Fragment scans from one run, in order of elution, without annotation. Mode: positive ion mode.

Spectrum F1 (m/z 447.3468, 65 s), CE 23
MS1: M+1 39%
(123.962 954), (214.191 828), (309.798 968), (317.021 904), (320.725 817), (331.296 999), (352.025 950), (429.146 934), (435.884 879)

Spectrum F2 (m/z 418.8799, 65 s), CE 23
(51.049 899), (86.889 890), (114.139 967), (208.993 896), (228.968 936), (368.334 999), (386.961 950)

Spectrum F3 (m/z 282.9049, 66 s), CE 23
(51.664 352), (66.416 409), (72.185 420), (95.824 387), (101.639 414), (138.416 411), (169.289 407), (228.960 999), (238.559 368), (273.555 402)

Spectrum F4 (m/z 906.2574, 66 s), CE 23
(120.905 586), (341.337 571), (429.088 999), (494.002 780), (557.852 531), (736.799 614), (826.317 525), (880.350 599)

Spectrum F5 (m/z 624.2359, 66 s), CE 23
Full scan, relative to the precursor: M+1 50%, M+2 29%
(112.117 672), (117.090 815), (228.961 999), (243.118 671), (314.229 757), (327.959 616), (329.812 671), (409.342 652), (442.451 762), (545.369 781)

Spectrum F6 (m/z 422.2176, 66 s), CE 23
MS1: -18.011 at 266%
(52.956 507), (64.023 512), (68.029 557), (111.896 500), (201.927 497), (202.089 999), (264.211 541)

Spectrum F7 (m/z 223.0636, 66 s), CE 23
(100.035 158), (140.047 168), (173.863 160), (173.891 160), (174.047 148), (202.089 332), (223.063 999)

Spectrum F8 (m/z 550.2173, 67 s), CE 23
(69.988 519), (202.089 999), (228.965 679), (295.140 495), (432.028 566), (445.400 678)

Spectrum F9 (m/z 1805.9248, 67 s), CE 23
(228.966 999), (233.850 255), (242.634 227), (357.251 252), (393.045 240), (527.965 232), (551.877 267), (625.460 231), (684.636 226), (1392.190 343), (1577.773 275)

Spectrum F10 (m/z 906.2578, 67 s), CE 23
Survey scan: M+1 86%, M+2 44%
(114.022 648), (134.901 628), (158.061 582), (176.147 594), (356.071 999), (572.376 693), (582.755 685), (667.560 662), (725.931 706), (870.692 667)

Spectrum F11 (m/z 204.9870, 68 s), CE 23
(88.978 186), (164.929 171), (204.987 999)

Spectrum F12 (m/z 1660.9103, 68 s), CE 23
(152.515 848), (162.011 750), (236.274 761), (580.088 819), (1053.930 999), (1240.040 899)

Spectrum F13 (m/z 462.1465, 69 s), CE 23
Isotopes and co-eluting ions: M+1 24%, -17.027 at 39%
(122.873 707), (228.966 999), (274.160 719), (346.259 807), (379.456 895), (418.045 757)

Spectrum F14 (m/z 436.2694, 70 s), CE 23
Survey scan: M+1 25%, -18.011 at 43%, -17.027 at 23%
(72.084 453), (116.880 440), (134.022 479), (179.810 510), (207.773 478), (224.064 432), (228.966 999)

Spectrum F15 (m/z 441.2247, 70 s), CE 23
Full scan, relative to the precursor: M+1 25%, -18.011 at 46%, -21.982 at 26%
(57.981 32), (95.862 26), (113.957 27), (246.905 31), (415.822 28), (441.224 999)

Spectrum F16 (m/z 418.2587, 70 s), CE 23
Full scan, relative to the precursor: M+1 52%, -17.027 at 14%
(125.105 565), (228.960 999), (228.972 833), (293.927 531)

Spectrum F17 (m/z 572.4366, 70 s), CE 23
(95.910 206), (168.113 197), (228.965 999), (270.048 178), (311.207 182), (312.713 179), (369.270 184), (515.084 176)

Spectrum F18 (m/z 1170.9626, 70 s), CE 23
(137.074 924), (246.201 937), (320.952 999), (864.371 915)

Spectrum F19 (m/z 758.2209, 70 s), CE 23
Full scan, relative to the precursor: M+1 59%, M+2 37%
(149.045 140), (167.055 73), (221.085 174), (225.043 121), (239.096 121), (281.051 436), (295.104 122), (299.062 999), (341.018 114), (355.070 434), (359.029 302), (415.037 464), (429.088 723), (503.107 629)

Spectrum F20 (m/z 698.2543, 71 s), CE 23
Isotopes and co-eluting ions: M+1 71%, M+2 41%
(75.021 845), (196.899 865), (201.941 821), (228.965 983), (281.204 789), (285.925 999), (390.253 776), (498.911 883), (564.147 875)

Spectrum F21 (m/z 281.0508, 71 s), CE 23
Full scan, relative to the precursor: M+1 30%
(87.873 381), (100.080 310), (160.066 261), (217.800 311), (281.051 999)

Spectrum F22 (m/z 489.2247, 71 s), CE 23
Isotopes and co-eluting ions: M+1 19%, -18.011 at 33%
(75.094 57), (127.121 55), (128.980 41), (142.997 42), (192.840 45), (201.173 45), (228.970 81), (393.734 50), (418.996 50), (437.250 53), (489.226 999)

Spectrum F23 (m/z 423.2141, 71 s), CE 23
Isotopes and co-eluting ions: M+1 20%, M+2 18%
(93.049 66), (164.074 52), (228.964 113), (276.133 53), (317.759 55), (423.214 999)

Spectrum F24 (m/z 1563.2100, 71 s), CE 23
(191.688 154), (213.775 141), (228.969 999), (261.012 168), (327.806 153), (462.963 158), (495.516 162), (523.372 136), (534.530 134)

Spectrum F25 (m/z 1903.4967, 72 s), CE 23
(169.280 827), (184.795 689), (230.345 774), (327.936 799), (340.167 723), (388.854 744), (555.784 878), (722.314 807), (1472.537 999)

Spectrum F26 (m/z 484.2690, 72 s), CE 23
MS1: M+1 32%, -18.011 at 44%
(60.981 625), (96.991 535), (97.885 535), (98.087 581), (184.191 517), (202.089 999), (228.971 586), (247.739 513), (270.074 565), (290.898 492), (356.971 538)

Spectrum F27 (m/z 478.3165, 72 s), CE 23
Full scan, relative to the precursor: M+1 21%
(148.040 999), (154.945 981), (227.032 917), (262.045 923), (380.009 868), (381.126 899)

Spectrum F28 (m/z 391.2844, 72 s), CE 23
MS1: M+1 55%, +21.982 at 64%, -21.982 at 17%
(57.964 506), (68.894 456), (88.978 685), (143.906 556), (202.089 999), (276.962 587)

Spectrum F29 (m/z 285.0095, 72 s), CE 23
(78.901 494), (127.084 498), (139.007 427), (144.084 444), (202.066 940), (228.964 999)

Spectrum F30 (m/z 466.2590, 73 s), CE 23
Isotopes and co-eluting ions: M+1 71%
(54.933 441), (115.869 440), (202.066 999), (216.115 416), (228.965 553)

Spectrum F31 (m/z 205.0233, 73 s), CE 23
(88.978 168), (105.038 95), (150.190 81), (205.023 999)

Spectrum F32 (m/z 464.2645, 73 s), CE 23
(56.016 832), (78.936 785), (111.040 752), (307.041 715), (393.374 999), (398.773 858)

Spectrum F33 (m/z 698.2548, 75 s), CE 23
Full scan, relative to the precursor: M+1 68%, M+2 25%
(88.071 122), (123.137 116), (134.023 115), (136.112 153), (138.822 141), (205.844 108), (224.030 115), (226.998 120), (228.962 999)

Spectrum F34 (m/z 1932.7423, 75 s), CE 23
(190.268 755), (252.585 820), (260.041 714), (402.000 746), (460.124 678), (544.749 849), (624.503 772), (819.995 999), (1371.951 992)

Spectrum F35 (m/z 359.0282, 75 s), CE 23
(52.063 506), (64.001 452), (97.026 478), (124.137 489), (140.098 471), (228.963 999), (254.060 492), (292.714 609), (294.727 481)

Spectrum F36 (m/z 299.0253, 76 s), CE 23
(66.989 435), (84.062 439), (117.084 395), (118.128 419), (193.222 460), (225.128 904), (228.963 999), (228.976 460)

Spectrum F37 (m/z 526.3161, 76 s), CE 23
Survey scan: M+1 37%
(62.090 881), (62.941 849), (143.030 999), (143.902 940), (153.085 892), (158.934 930), (220.268 999), (315.164 991), (372.822 887), (408.499 923), (431.418 975)

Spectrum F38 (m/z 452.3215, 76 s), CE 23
(52.994 498), (53.028 445), (73.948 462), (88.978 557), (183.997 546), (202.066 883), (228.968 999)

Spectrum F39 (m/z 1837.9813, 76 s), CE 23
(184.222 461), (202.089 792), (228.967 999), (326.850 476), (555.982 407), (661.952 439), (727.952 441), (919.056 520), (1670.772 582)

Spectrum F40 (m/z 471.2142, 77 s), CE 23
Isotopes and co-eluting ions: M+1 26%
(161.007 145), (185.879 134), (202.077 743), (232.119 143), (263.296 140), (443.883 141), (471.215 999)

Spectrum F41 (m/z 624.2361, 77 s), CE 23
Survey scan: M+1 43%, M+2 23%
(78.042 175), (95.102 180), (118.075 188), (140.960 171), (156.093 169), (202.078 999), (219.225 164), (228.971 259), (388.450 184), (447.015 189), (482.190 178)

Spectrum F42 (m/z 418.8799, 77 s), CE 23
(161.035 232), (191.805 213), (201.019 195), (202.077 999), (204.063 208), (228.967 281), (384.417 250), (394.658 204), (404.849 248)

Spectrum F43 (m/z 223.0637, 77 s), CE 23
(51.025 179), (202.078 999), (223.063 822)

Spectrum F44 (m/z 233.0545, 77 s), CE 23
(58.059 135), (62.071 152), (88.978 189), (181.994 175), (202.078 766), (203.083 167), (226.984 150), (228.964 243), (233.054 999)

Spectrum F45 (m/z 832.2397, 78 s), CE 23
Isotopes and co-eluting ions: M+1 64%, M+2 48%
(158.994 96), (202.078 488), (221.084 150), (229.172 77), (272.772 98), (281.052 195), (299.063 344), (355.070 999), (359.030 93), (369.002 76), (415.037 158), (429.090 146), (436.083 80), (503.108 108)

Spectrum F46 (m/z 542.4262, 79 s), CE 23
(202.078 999), (203.081 187), (228.964 400), (282.829 174)

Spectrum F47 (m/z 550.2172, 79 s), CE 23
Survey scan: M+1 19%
(67.990 195), (83.020 184), (112.897 181), (122.124 182), (142.008 180), (202.078 999), (353.695 159), (503.077 198)

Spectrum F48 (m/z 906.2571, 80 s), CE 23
(164.027 425), (281.979 504), (305.938 475), (355.071 488), (388.812 479), (429.089 999), (546.648 461), (551.100 552), (652.057 448)

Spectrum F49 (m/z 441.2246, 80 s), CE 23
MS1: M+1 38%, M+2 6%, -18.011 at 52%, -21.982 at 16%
(108.940 34), (133.873 34), (228.960 42), (228.972 34), (441.225 999)

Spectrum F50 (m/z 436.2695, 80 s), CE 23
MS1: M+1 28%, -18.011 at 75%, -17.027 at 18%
(50.936 586), (67.966 577), (150.080 540), (156.110 539), (182.857 620), (217.829 533), (228.962 999), (240.731 583), (339.834 586), (398.026 719)

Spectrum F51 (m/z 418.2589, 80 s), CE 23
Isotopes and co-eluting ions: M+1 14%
(111.940 829), (175.788 925), (191.098 887), (228.968 999), (258.951 790)

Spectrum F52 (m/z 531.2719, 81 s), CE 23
(71.480 208), (83.527 214), (121.285 231), (123.371 218), (126.679 226), (136.603 279), (136.623 241), (161.924 212), (435.383 219), (531.272 999)

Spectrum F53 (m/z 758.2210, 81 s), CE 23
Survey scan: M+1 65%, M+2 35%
(149.045 123), (167.056 64), (221.085 169), (239.095 222), (281.051 370), (295.104 115), (299.062 999), (341.017 115), (355.070 501), (359.027 302), (410.080 66), (415.036 414), (429.088 625), (503.106 371)

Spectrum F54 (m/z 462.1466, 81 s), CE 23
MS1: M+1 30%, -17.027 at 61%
(65.983 297), (136.878 342), (228.970 999), (368.965 385)

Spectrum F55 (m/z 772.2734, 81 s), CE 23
(92.896 498), (131.845 518), (154.933 569), (170.162 478), (228.965 999), (254.794 557), (267.099 473), (371.111 502), (492.090 503), (499.139 578), (577.964 478), (688.598 555), (737.450 543)

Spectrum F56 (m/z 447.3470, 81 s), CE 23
(68.469 842), (69.197 999), (136.256 774), (156.977 845), (202.856 892), (295.156 891)

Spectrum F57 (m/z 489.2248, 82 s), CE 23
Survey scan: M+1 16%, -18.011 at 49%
(202.089 111), (206.069 53), (228.960 75), (228.972 89), (362.654 61), (384.748 57), (470.867 57), (489.225 999)

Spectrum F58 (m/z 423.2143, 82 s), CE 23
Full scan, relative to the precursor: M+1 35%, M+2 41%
(84.011 48), (202.089 96), (236.952 54), (287.967 59), (403.138 50), (423.214 999)

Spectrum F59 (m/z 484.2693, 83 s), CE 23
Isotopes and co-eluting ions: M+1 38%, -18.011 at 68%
(99.993 291), (194.214 266), (202.066 525), (228.963 512), (279.744 299), (425.149 291), (484.275 999)

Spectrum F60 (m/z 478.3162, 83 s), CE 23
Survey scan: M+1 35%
(118.064 604), (164.951 763), (228.971 999), (320.390 594), (326.084 787), (332.210 701), (395.403 672), (397.974 672)

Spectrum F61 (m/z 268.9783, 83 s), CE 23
(63.986 488), (158.942 522), (228.964 999)

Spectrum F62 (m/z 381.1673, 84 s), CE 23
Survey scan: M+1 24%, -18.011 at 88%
(121.839 55), (202.089 98), (210.113 54), (228.960 61), (381.167 999)

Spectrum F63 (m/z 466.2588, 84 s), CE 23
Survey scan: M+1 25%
(57.933 791), (228.967 999), (291.922 668), (339.771 916)

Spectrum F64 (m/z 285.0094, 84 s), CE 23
(55.981 882), (72.899 899), (109.121 999), (219.139 908)

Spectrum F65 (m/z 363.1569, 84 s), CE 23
(52.035 151), (56.019 151), (60.050 182), (125.865 150), (139.152 176), (285.925 166), (363.156 999)

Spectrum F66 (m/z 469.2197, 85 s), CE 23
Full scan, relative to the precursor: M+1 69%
(90.007 173), (196.010 183), (276.812 195), (313.760 179), (469.220 999)

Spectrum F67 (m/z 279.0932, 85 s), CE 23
(54.934 54), (78.107 54), (80.948 85), (186.129 55), (228.970 73), (279.093 999)

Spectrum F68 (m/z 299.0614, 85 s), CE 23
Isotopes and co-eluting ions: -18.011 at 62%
(228.962 999)

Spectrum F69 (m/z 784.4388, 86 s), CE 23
(228.969 205), (256.821 278), (316.776 205), (372.739 291), (374.736 237), (430.697 502), (432.694 999), (434.690 759), (488.655 208), (490.652 638), (548.610 528), (550.607 759), (552.604 310), (608.567 334)

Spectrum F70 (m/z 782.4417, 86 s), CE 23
(228.964 144), (256.821 231), (372.737 267), (374.734 194), (430.697 615), (432.694 999), (434.691 232), (488.656 418), (490.652 661), (546.614 234), (548.611 709), (550.608 479), (606.569 260), (608.566 292)

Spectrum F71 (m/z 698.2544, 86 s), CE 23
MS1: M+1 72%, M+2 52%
(111.119 359), (167.801 325), (228.968 999), (295.103 417), (330.659 342), (369.119 411), (393.087 401), (529.845 439), (656.914 396)

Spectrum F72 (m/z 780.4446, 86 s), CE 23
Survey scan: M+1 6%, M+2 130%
(254.824 201), (256.821 266), (314.780 165), (370.742 164), (372.737 283), (428.700 392), (430.696 999), (432.694 610), (488.655 721), (490.652 469), (546.614 580), (548.611 702), (604.573 174), (606.568 317)

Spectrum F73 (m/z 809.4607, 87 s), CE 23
(228.970 350), (254.824 310), (256.821 362), (372.738 349), (374.736 340), (430.698 442), (432.694 575), (457.716 505), (459.713 426), (488.657 447), (490.653 999), (548.611 449), (575.631 451), (608.568 334)

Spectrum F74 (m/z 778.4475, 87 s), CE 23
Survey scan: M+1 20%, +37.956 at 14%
(196.866 173), (254.824 359), (256.821 257), (312.783 228), (370.741 350), (372.738 392), (428.699 801), (430.696 999), (486.659 487), (488.655 769), (544.620 338), (546.614 924), (602.575 170), (604.569 450)

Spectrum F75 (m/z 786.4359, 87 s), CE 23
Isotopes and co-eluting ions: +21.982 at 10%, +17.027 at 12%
(228.965 369), (256.822 232), (258.819 297), (316.777 349), (374.736 410), (376.733 321), (432.693 796), (434.690 999), (436.688 320), (490.653 321), (550.608 696), (552.603 639), (608.566 192), (610.564 327)

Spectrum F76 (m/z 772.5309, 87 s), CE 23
(80.948 956), (81.930 830), (221.085 843), (228.962 999), (242.283 738), (409.262 655), (637.280 761)

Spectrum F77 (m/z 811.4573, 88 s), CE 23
(228.968 481), (256.821 334), (372.739 365), (374.735 413), (432.693 592), (434.692 409), (457.717 329), (459.713 522), (490.652 999), (517.670 404), (519.669 403), (550.609 593), (575.630 429), (577.626 328)

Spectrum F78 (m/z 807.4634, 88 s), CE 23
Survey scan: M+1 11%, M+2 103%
(254.824 566), (256.822 408), (372.737 630), (430.697 762), (432.695 541), (455.719 406), (457.715 824), (488.656 999), (490.652 959), (515.675 632), (546.615 387), (548.612 513), (573.633 471), (575.630 400)

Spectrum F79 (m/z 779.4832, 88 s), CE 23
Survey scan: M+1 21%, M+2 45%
(175.828 276), (228.968 619), (254.824 269), (372.738 400), (430.697 921), (432.694 757), (483.081 249), (488.656 999), (490.651 456), (546.614 520), (548.614 664), (602.146 256), (606.569 529), (611.451 267)

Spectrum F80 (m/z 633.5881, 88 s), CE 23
(86.757 513), (91.823 474), (95.249 548), (108.234 457), (112.259 440), (125.376 572), (184.487 480), (256.822 999), (550.450 517), (624.528 499)

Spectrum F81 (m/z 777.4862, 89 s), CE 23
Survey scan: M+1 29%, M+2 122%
(228.963 743), (251.799 399), (281.774 385), (348.727 441), (427.267 467), (428.700 710), (430.696 999), (488.657 772), (546.611 560), (589.050 425), (628.927 453), (720.018 455), (746.646 455), (767.104 504)

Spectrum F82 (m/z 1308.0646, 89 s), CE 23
(228.960 37), (228.972 38), (463.208 36), (664.524 42), (666.521 49), (778.443 161), (780.444 667), (782.439 999), (784.438 671), (786.437 133), (954.316 47), (956.316 135), (958.310 141), (960.319 44)

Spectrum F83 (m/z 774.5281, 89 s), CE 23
(228.972 999), (389.685 471), (390.892 429), (424.680 541), (709.148 488), (726.998 502)

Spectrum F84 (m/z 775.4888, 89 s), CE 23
(89.532 710), (102.819 686), (154.026 749), (179.276 719), (204.175 875), (228.967 999)

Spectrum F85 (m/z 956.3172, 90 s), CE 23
(430.698 353), (432.695 359), (488.656 393), (546.613 662), (548.609 999), (606.570 581), (608.568 329), (662.528 353), (664.529 750), (666.522 551), (722.485 338), (780.442 423), (782.445 547), (808.953 258)

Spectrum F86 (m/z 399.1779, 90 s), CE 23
(93.012 19), (107.032 19), (201.069 25), (228.960 49), (304.310 19), (323.974 21), (399.177 999)

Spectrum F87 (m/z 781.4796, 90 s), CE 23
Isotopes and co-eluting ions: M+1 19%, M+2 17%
(82.945 289), (228.965 999), (233.901 260), (372.739 732), (421.660 254), (430.696 585), (432.694 921), (434.690 363), (488.657 268), (490.652 887), (505.336 282), (548.610 672), (550.608 560), (606.569 320)

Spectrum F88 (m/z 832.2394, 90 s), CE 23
(221.085 197), (228.968 384), (239.094 178), (281.052 141), (299.062 355), (355.070 999), (415.035 236), (428.699 127), (429.090 139), (430.697 165), (455.719 174), (488.654 129), (515.675 200), (546.614 153)

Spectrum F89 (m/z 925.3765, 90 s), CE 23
(156.150 220), (210.768 206), (216.922 270), (228.961 999), (430.695 316), (456.372 206), (490.653 258), (503.920 196), (548.615 233), (606.567 262), (614.854 220), (625.704 204), (664.528 361), (742.456 205)

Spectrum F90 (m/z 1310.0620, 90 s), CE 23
(141.108 49), (202.089 78), (766.706 43), (778.447 53), (780.444 350), (782.441 799), (784.437 999), (786.436 417), (788.435 63), (956.318 52), (958.315 121), (960.311 128), (962.309 60), (1168.771 51)

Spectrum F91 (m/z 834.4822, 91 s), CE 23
(228.963 899), (299.061 384), (355.070 999), (356.071 631), (357.069 819), (397.761 406), (430.697 589), (432.695 443), (457.717 848), (488.656 517), (490.654 743), (515.677 393), (517.673 491), (546.613 604)

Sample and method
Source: Homo sapiens
Mass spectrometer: Thermo Orbitrap Exploris 240
Time: 72 hours post infection
Treatment: HCMV infection (TB40/E-GFP)
Material: cultured fibroblast cells
Strain: HFF-hTERT fibroblasts
Title: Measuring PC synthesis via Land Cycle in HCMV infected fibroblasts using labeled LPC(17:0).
